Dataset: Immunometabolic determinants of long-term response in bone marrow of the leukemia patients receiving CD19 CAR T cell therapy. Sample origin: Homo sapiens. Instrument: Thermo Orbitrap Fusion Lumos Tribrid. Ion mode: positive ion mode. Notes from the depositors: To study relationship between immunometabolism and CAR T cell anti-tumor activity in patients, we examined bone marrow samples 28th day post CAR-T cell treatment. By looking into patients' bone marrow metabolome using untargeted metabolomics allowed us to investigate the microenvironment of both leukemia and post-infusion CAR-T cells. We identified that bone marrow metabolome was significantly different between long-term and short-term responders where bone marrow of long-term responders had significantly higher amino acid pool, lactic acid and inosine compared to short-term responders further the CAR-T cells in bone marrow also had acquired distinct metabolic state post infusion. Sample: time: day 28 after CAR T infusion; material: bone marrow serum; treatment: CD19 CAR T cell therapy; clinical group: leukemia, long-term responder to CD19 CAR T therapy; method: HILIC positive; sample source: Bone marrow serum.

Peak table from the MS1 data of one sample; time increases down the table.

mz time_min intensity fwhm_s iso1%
221.9882 8.15 1.7e5 3 -
266.1387 8.15 1.6e5 29 -
197.0897 8.16 8.6e5 4 -
106.0862 8.16 6.4e5 8 -
162.0250 8.16 5.7e5 4 -
303.0654 8.16 3.6e5 3 -
444.1057 8.16 1.7e5 2 -
387.0728 8.16 1.7e5 3 -
251.1367 8.16 1.5e5 12 -
140.0430 8.17 1.1e6 4 -
446.1097 8.17 5.5e5 4 -
414.3004 8.17 2.6e5 4 41
213.1234 8.17 2.1e5 26 -
107.0603 8.17 2.0e5 2 -
203.1390 8.17 1.9e5 3 -
269.1245 8.18 2.8e5 4 -
312.0658 8.18 2.3e5 2 -
396.1606 8.18 1.8e5 2 -
291.1065 8.18 1.7e5 3 -
178.2874 8.18 1.6e5 4 -
314.0701 8.19 1.1e6 5 10
455.1103 8.19 5.2e5 5 25
433.1282 8.19 2.7e5 4 -
117.0659 8.19 1.7e5 7 -
323.0703 8.20 8.1e5 3 13
125.1073 8.20 7.6e5 3 -
279.1064 8.20 5.5e5 2 -
464.1103 8.20 5.1e5 3 11
442.1286 8.20 4.9e5 3 -
420.1468 8.20 4.6e5 3 -
101.0709 8.20 3.3e5 3 -
429.1469 8.20 3.2e5 2 -
473.1107 8.20 2.5e5 2 -
451.1291 8.20 2.4e5 2 -
301.0886 8.20 2.1e5 3 -
99.0553 8.20 2.0e5 6 -
391.1915 8.20 2.0e5 2 -
373.1288 8.20 1.6e5 6 -
182.1152 8.23 1.6e5 4 -
125.1073 8.24 8.8e5 26 -
174.0874 8.24 2.9e5 4 -
406.1321 8.24 2.3e5 5 -
363.0284 8.24 2.2e5 5 -
90.0549 8.25 1.1e6 3 4
134.0811 8.25 4.9e5 3 -
104.0706 8.25 4.1e5 4 -
367.1499 8.25 3.6e5 3 16
246.0326 8.25 2.9e5 10 -
365.1053 8.25 2.8e5 4 -
389.1318 8.25 1.8e5 2 -
399.2506 8.26 3.6e5 51 -
221.9882 8.26 1.7e5 6 -
500.2713 8.27 1.4e6 4 23
247.0578 8.27 1.8e5 4 -
291.0218 8.27 1.7e5 4 -
522.2531 8.28 6.9e5 4 27
532.2515 8.28 4.7e5 29 -
544.2352 8.28 2.4e5 4 27
173.0921 8.28 1.9e5 4 -
269.0397 8.28 1.8e5 4 -
225.2075 8.29 8.3e5 29 -
124.0869 8.29 6.1e5 15 -
247.1667 8.29 6.0e5 84 15
139.1230 8.29 3.3e5 30 13
304.1758 8.29 3.3e5 4 -
102.0372 8.29 2.2e5 2 -
170.0247 8.29 1.9e5 2 -
202.2166 8.29 1.8e5 29 -
261.0435 8.29 1.7e5 5 -
132.0768 8.30 1.0e6 3 -
80.1310 8.30 9.6e5 11 -
118.0863 8.30 9.5e5 14 7
266.1729 8.30 3.3e5 6 -
408.3086 8.30 1.8e5 7 27
166.0862 8.30 1.7e5 9 -
126.1365 8.31 1.6e6 16 -
76.0393 8.31 9.0e5 4 -
295.1291 8.31 6.1e5 3 17
203.0526 8.31 4.6e5 2 -
161.0241 8.31 4.0e5 2 -
281.0485 8.31 3.8e5 3 -
122.0812 8.31 3.4e5 14 -
142.0476 8.31 3.0e5 2 -
332.0330 8.31 3.0e5 4 -
317.1109 8.31 2.8e5 3 -
354.0149 8.31 2.3e5 4 -
156.0768 8.31 2.1e5 4 -
316.1756 8.31 2.1e5 3 -
302.9695 8.31 1.9e5 4 -
339.0929 8.31 1.8e5 4 -
201.0305 8.31 1.6e5 4 -
145.0609 8.31 1.5e5 4 -
120.0032 8.32 1.6e6 4 -
259.0926 8.32 4.0e5 4 -
358.9963 8.32 3.3e5 3 -
402.9604 8.32 2.7e5 3 -
87.0440 8.32 2.7e5 5 -
380.9782 8.32 2.2e5 3 -
212.9746 8.33 7.1e5 4 -
270.9334 8.33 1.6e5 4 -
